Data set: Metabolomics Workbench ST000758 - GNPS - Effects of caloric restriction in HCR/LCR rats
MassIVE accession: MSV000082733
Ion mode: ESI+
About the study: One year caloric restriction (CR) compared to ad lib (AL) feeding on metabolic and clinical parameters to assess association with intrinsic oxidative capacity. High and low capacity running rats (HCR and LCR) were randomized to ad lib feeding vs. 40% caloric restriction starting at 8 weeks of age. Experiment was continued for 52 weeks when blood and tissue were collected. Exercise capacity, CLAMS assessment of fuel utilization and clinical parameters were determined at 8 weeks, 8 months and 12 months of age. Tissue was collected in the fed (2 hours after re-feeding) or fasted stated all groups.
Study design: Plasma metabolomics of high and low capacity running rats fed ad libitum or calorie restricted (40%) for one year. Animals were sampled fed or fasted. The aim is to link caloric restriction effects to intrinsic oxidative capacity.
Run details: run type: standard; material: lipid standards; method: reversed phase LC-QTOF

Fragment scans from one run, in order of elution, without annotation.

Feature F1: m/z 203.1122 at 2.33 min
mz,intensity
56.9662,2
82.9987,55
101.0087,100
101.9522,2
102.0071,3
102.9531,1
111.0042,8
119.0188,22
120.9386,3
121.1024,4
123.0815,5
123.0963,3
125.0149,2
125.0276,4
127.0510,4
133.1030,4
142.9324,2
143.0211,21
143.0378,7
143.0542,44
151.0758,7
155.0876,9
157.0612,2
157.1035,4
161.0299,11
161.0680,29
161.0966,5
161.9652,10
170.1101,6
173.1033,11
179.9777,5
185.0418,5
185.0841,6
186.0646,15
186.1230,5
203.1097,13

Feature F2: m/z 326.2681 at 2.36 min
mz,intensity
57.0708,4
59.0503,14
59.0589,8
79.0632,7
81.0692,15
86.0264,2
87.0400,5
88.1106,12
89.1222,2
98.9787,4
102.1261,19
137.0909,9
157.0630,5
180.1776,29
181.1735,3
183.0997,8
183.1155,5
207.1044,6
208.1778,25
211.2082,8
227.1952,3
264.1262,6
264.2799,13
270.3150,10
273.2491,19
285.1675,3
291.2336,6
298.9865,18
299.0055,7
308.2622,100
309.2095,29
309.2321,93
309.2785,21
309.2904,3

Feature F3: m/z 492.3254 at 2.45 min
mz,intensity
86.1010,3
102.1246,4
163.0177,4
184.0659,3
251.0403,16
251.0580,16
283.9926,7
307.1138,40
325.2203,2
363.1740,50
363.1901,9
419.2302,31
419.2513,10
431.9561,9
433.2889,9
475.2956,100

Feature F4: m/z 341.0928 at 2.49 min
mz,intensity
91.0520,4
167.0853,3
172.9511,5
176.9207,8
179.0039,5
221.0163,12
265.0594,16
280.9917,7
296.9474,23
341.0967,100

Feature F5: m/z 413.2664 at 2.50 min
mz,intensity
59.0648,2
129.1260,1
198.9531,2
267.1903,3
283.9758,3
292.8839,1
292.9806,1
292.9969,1
301.1324,3
301.1490,1
311.0182,1
332.8634,4
335.2172,3
353.3243,5
394.8966,4
396.3760,4
413.2677,100

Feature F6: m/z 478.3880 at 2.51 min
mz,intensity
88.1125,88
271.9104,13
281.0508,7
371.1045,15
374.0787,15
401.2259,19
401.2380,4
418.1549,16
461.2854,13
478.3815,100

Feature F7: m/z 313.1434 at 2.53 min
mz,intensity
59.0639,4
65.0412,1
91.0553,71
100.1149,2
131.0882,2
141.1282,3
149.0229,100
165.1242,1
205.0896,40
241.1906,3
252.8983,13
253.0701,1
271.9486,4
278.2326,5
295.2338,14
296.1983,15
313.1390,42

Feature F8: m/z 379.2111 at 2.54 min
mz,intensity
71.0858,2
91.0571,1
98.9746,4
113.1334,2
149.0209,30
154.9312,3
154.9436,3
172.9463,20
196.9429,12
198.9547,4
214.9539,100
215.0766,2
232.9664,20
235.9565,2
249.0731,5
250.9706,2
254.8830,2
256.9644,26
256.9985,12
257.9699,3
258.9441,12
258.9633,19
260.9598,2
261.1548,1
274.9676,3
274.9776,12
275.0008,2
275.0143,14
276.9561,11
317.0156,2
319.0076,9
319.0241,2
319.1514,3
319.2586,3
336.9908,1
337.0055,1

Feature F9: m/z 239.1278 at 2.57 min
mz,intensity
53.0428,2
59.0510,13
71.0520,3
77.0408,6
93.0716,2
98.9746,5
105.0339,66
107.0645,3
117.0260,4
117.0923,12
119.0848,3
123.0407,2
123.0830,5
133.0863,3
135.1166,4
136.9326,7
137.0611,2
139.1102,3
163.0756,100
165.0699,3
166.1261,4
169.0980,3
170.9270,4
175.0706,3
179.0993,7
180.9771,9
183.1087,3
183.1221,3
197.0956,2
221.0488,4
221.1097,4
221.1559,9
221.1796,8
222.1285,5
222.1605,8
239.1267,13

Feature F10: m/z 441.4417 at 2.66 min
mz,intensity
88.0798,3
88.1139,100
102.1264,7
153.0025,2
154.9333,4
172.9417,51
190.9467,2
214.9556,34
216.9320,19
260.9541,31
276.9607,5
276.9900,19
320.9737,17
321.2088,15
337.0132,3
338.9995,6
364.1978,22
381.0255,29
381.2491,39
406.2580,13
441.4375,67

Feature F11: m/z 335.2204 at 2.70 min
mz,intensity
95.0881,2
98.9706,3
149.0221,50
172.9343,22
214.9526,4
214.9640,8
256.9643,35
274.9771,23
335.2192,100

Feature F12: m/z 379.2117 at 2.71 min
mz,intensity
149.0236,13
154.9360,6
172.9412,15
172.9519,5
214.9527,100
232.9593,8
232.9691,8
232.9843,3
256.9690,24
257.0026,13
258.9616,16
274.9790,7
275.0052,7
276.9592,7
280.0911,3
294.9989,2
300.8760,4
319.1541,4

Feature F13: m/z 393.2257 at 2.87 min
mz,intensity
71.0868,8
121.0302,8
149.0229,100
150.0239,39
151.0300,38
167.0336,15
169.0410,11
172.9417,8
214.9464,9
228.9442,7
228.9820,7
234.9533,10
261.1505,8
264.8631,8
271.0338,8
271.9454,10
272.9360,13
272.9588,8
274.8719,8
274.9327,8
279.1454,12
280.1667,10
281.1623,19
290.9200,18
332.9267,19
332.9525,6
333.0239,6
333.1423,12
351.1485,9
374.9168,9
374.9422,9
375.2388,7
376.2305,9
376.2715,23
376.3160,7

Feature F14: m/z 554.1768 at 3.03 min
mz,intensity
73.0484,3
207.0319,6
223.0633,28
225.0424,4
266.9987,15
268.9783,2
281.0511,20
285.0099,5
297.0819,6
299.0619,4
341.0182,3
355.0698,74
371.1013,100
429.0885,2
445.1208,3
503.1071,1
519.1385,5
537.1495,8
554.1756,19

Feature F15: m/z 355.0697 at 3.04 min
mz,intensity
57.0773,1
73.0484,13
91.0539,3
93.0723,1
98.9758,1
103.0771,2
130.8896,1
148.8957,1
190.9098,6
196.9395,1
199.0698,1
199.0771,2
216.8917,1
232.9571,1
234.9109,2
250.9620,5
250.9717,1
252.9418,1
255.1293,1
266.9993,35
267.0243,1
268.9767,11
285.0111,12
302.2117,2
339.0410,4
355.0690,100

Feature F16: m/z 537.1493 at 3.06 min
mz,intensity
147.0629,7
207.0272,23
214.9546,18
223.0626,14
266.9982,35
281.0504,55
282.0425,17
285.0118,8
299.0549,7
305.0264,11
310.8777,7
310.8944,9
312.9104,11
312.9279,11
330.9283,22
341.0137,15
355.0692,90
361.0532,15
371.1003,93
372.9150,10
372.9372,100
390.9521,40
414.8772,8
414.9433,37
415.0569,4
416.0426,21
417.1526,21
432.9510,8
432.9700,4
434.9311,13
456.9822,13
476.9843,9
477.1769,13
492.8656,9
504.1152,23
520.1422,37

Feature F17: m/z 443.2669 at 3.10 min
mz,intensity
112.9205,2
130.9329,11
172.9429,8
172.9776,4
174.9242,4
216.9326,1
216.9714,2
218.9601,2
234.9787,2
236.9259,2
256.9701,2
260.9253,2
278.9763,7
280.9147,3
294.9871,2
308.2359,1
309.2094,78
322.9637,5
322.9896,1
327.2195,32
328.2777,2
328.2945,4
339.0059,3
339.0308,2
341.2331,2
345.2375,2
353.2274,4
357.0132,8
382.9851,2
383.2484,24
401.2443,2
401.2645,2
408.2525,4
408.2724,2
425.2439,6
443.2685,100

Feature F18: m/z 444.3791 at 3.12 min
mz,intensity
59.0624,41
102.1297,1
130.9349,1
172.9426,2
172.9762,1
175.9191,4
201.8994,1
217.9296,3
217.9599,5
217.9694,1
235.9732,2
260.9306,1
309.1988,2
309.2139,12
310.2135,34
315.1832,8
327.2236,5
328.2277,18
340.0166,2
383.2399,1
383.9973,1
384.2465,3
427.3007,1
427.3275,6
427.3451,1
427.3692,5
444.3768,100

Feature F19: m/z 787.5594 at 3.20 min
mz,intensity
309.2091,18
327.2213,9
345.2315,1
383.2467,10
401.2555,5
441.8534,1
443.2668,91
461.2764,5
475.2872,1
635.4905,8
653.5008,10
727.5366,40
787.5576,100

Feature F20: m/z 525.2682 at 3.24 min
mz,intensity
213.0024,9
257.0389,2
331.1885,2
367.2723,3
367.2894,1
391.2085,22
409.2310,4
465.2476,100
483.2435,2
508.2343,3
525.2687,45

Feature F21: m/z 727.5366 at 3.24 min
mz,intensity
131.0020,1
223.0462,1
309.2102,24
327.2204,12
345.2313,1
365.2361,1
367.2780,1
383.1797,2
383.1972,1
383.2494,17
383.3286,3
401.2556,23
402.4144,1
415.2078,1
419.2670,3
443.2588,3
443.2712,1
443.2835,1
475.2959,5
533.2145,2
555.3935,3
563.2335,1
579.4777,1
581.2305,3
607.2622,2
635.4909,27
653.5043,30
667.5148,14
671.4114,1
671.5184,2
685.5411,1
710.4938,1
725.1959,1
727.5368,100

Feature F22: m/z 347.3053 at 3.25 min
mz,intensity
57.0755,11
58.0758,5
81.0734,3
185.0106,5
254.2463,6
255.2544,11
273.2729,17
275.1941,18
305.0848,25
329.2931,100
329.3077,61

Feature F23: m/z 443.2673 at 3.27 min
mz,intensity
191.0238,1
308.2179,1
309.2105,78
323.2305,3
327.2215,32
328.2885,2
339.0018,2
345.2302,4
353.2227,2
357.0188,2
383.2462,13
401.2553,1
443.2669,100

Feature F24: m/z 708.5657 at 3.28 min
mz,intensity
254.2452,5
272.2496,2
283.1742,8
327.2670,8
327.2881,9
328.2744,9
328.2929,34
329.3009,25
345.2926,8
345.3067,34
346.3017,82
346.3466,11
347.3116,59
362.3293,17
363.3238,56
364.1753,3
364.2774,77
364.3363,34
379.2234,6
452.2040,10
526.2391,3
536.4261,100
586.2166,11
586.2542,11
708.5720,16

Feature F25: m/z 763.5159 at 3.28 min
mz,intensity
131.0006,1
309.2107,18
327.2212,6
345.2303,1
353.2439,1
383.2450,12
401.2504,5
401.2618,4
419.2122,3
419.2340,3
419.3541,2
475.3016,1
635.4904,12
643.2135,2
653.5041,19
671.5042,1
727.5396,37
763.5115,100

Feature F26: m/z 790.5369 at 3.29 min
mz,intensity
309.2061,10
327.2166,5
328.2323,2
383.2467,10
383.7470,2
384.2477,4
401.2588,4
445.2604,2
446.2422,65
464.2484,6
475.3000,1
476.2859,1
510.3760,1
555.8972,6
555.9119,1
556.3867,4
556.4158,1
635.4802,2
635.5103,4
636.5042,7
653.5020,2
654.4888,1
654.5217,13
727.5168,6
727.5386,10
728.5469,42
729.5195,2
729.5594,2
730.5364,6
790.5318,100

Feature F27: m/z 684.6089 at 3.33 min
mz,intensity
207.0374,2
221.0835,2
266.9977,1
281.0568,9
285.0102,3
340.3172,100
341.0032,9
341.0260,8
351.3068,39
351.3228,9
359.0374,6
429.0898,15
542.2243,3
562.2196,3
592.3365,3
667.4130,12
684.6177,51

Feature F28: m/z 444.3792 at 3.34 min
mz,intensity
59.0622,48
100.1067,1
100.1138,1
172.9419,4
174.9290,5
193.9259,2
279.9649,5
309.2072,9
310.2183,46
327.2241,3
328.2196,6
338.9840,4
384.2515,16
427.3033,4
427.3766,3
427.3981,3
444.3773,100

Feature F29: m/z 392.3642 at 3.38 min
mz,intensity
57.0725,2
59.0631,2
71.0870,3
113.1332,2
121.0275,2
149.0232,100
150.0268,49
167.0343,13
168.0376,9
234.2041,2
261.1459,1
262.1505,2
271.9374,2
279.1585,3
280.1624,7
351.3060,2
392.3605,1

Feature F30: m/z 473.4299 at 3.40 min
mz,intensity
88.1126,27
88.1251,11
153.0176,3
281.0510,11
412.9965,13
413.0251,10
413.2655,100
414.9751,5
473.4284,51

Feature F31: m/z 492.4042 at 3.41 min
mz,intensity
60.0825,3
60.0886,1
102.1281,100
147.1144,1
175.1090,2
251.0463,28
307.1061,30
307.1588,2
325.2172,6
363.1734,72
369.0103,4
372.2523,7
373.2674,2
415.0872,1
419.2348,61
432.0676,1
432.2767,17
475.2945,83
492.4044,55

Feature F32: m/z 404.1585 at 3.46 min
mz,intensity
149.0452,2
191.0009,3
207.0316,37
209.0101,6
223.0632,73
225.0428,20
227.0206,1
248.9868,2
265.0200,9
266.9964,1
277.2180,2
281.0512,100
283.0314,1
295.2278,1
297.0825,80
299.0608,19
351.2490,1
363.2508,9
369.1213,1
369.2630,3
369.3126,1
387.1340,4
387.3253,2
404.1594,8

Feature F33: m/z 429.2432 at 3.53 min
mz,intensity
59.0619,3
73.0491,2
88.1131,13
89.1173,3
98.9789,1
165.0862,1
176.9675,1
176.9815,1
192.9102,2
218.9869,3
220.9050,1
226.9601,1
262.9758,7
265.0042,1
270.9290,1
280.9727,2
281.0023,1
281.0164,1
282.9967,3
308.9545,1
308.9768,2
309.0432,2
309.1707,2
317.1002,3
318.9397,1
324.9439,2
324.9779,2
325.0063,2
325.0890,1
341.0211,5
369.1365,2
369.1973,20
383.3290,9
387.1991,3
394.3414,1
429.2390,100

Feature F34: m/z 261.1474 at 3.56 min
mz,intensity
82.9963,11
98.9757,100
99.9796,39
101.0071,10
109.1012,8
139.0020,3
140.0003,37
141.0076,20
141.0405,20
158.9963,37
159.0422,43
159.9919,6
159.9974,14
160.0146,6
160.0367,24
178.0477,23
201.0217,7

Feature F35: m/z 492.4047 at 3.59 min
mz,intensity
60.0835,3
100.1123,3
102.1280,100
163.1164,1
184.0773,1
251.0489,10
307.1106,14
326.9785,1
363.1713,28
372.2491,2
383.0263,1
419.2336,16
475.2916,43
492.4067,42

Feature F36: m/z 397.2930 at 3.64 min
mz,intensity
57.0726,1
71.0872,1
88.0773,3
88.1126,25
101.0611,1
149.0235,12
150.0263,6
155.0302,12
172.0392,1
173.0418,22
191.0508,1
216.9494,3
234.9625,1
249.0757,1
250.0786,1
256.9630,7
261.1427,1
262.1513,2
274.9768,3
276.9409,3
285.1660,18
294.9410,1
303.1757,5
337.2842,1
380.2148,9
380.3111,1
397.2928,100

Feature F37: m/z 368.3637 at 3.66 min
mz,intensity
59.0623,100
88.1123,8
95.0841,1
101.0558,1
102.1276,4
115.0732,3
149.0225,27
154.0407,3
155.0874,1
161.1335,4
199.9678,5
221.0829,13
221.0972,5
281.0948,2
310.3070,6
333.1958,3
333.2089,25
333.2672,8
333.2860,4
350.1706,4
351.2328,35
368.3618,23

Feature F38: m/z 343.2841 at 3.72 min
mz,intensity
57.0730,5
59.0623,3
71.0871,6
73.0300,3
88.1133,4
95.0863,1
101.0241,34
102.9696,2
105.0345,12
119.0333,23
162.9898,2
163.0751,43
180.9754,3
212.9330,3
231.1599,15
238.9137,3
240.2311,100
260.9604,3
282.9676,7
283.0495,4
284.2968,2
298.9883,3
300.9855,1
302.1534,4
308.2695,1
326.3071,10
326.3414,11

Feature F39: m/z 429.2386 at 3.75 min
mz,intensity
88.1135,1
200.9698,1
218.9951,2
233.0046,1
237.0725,1
238.9647,2
238.9974,1
265.0020,2
283.0088,3
299.0282,2
309.0602,1
325.0117,2
327.0542,3
341.0315,3
368.9669,4
369.0038,2
369.1980,11
383.3294,8
383.3454,2
384.9740,1
405.9438,1
429.2402,100

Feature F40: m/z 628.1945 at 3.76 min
mz,intensity
73.0475,3
207.0337,5
210.0611,1
223.0623,23
225.0451,5
241.0699,2
267.0005,19
281.0518,15
285.0096,7
297.0759,3
297.0868,3
299.0538,1
341.0160,13
341.0308,3
355.0705,81
355.1024,1
359.0327,1
371.1034,100
401.2017,5
429.0823,19
429.1024,1
445.1247,26
463.8813,2
479.8772,1
481.8905,2
505.8694,2
508.1178,2
524.0328,2
568.0315,2
593.1585,10
611.1876,4
628.1937,71
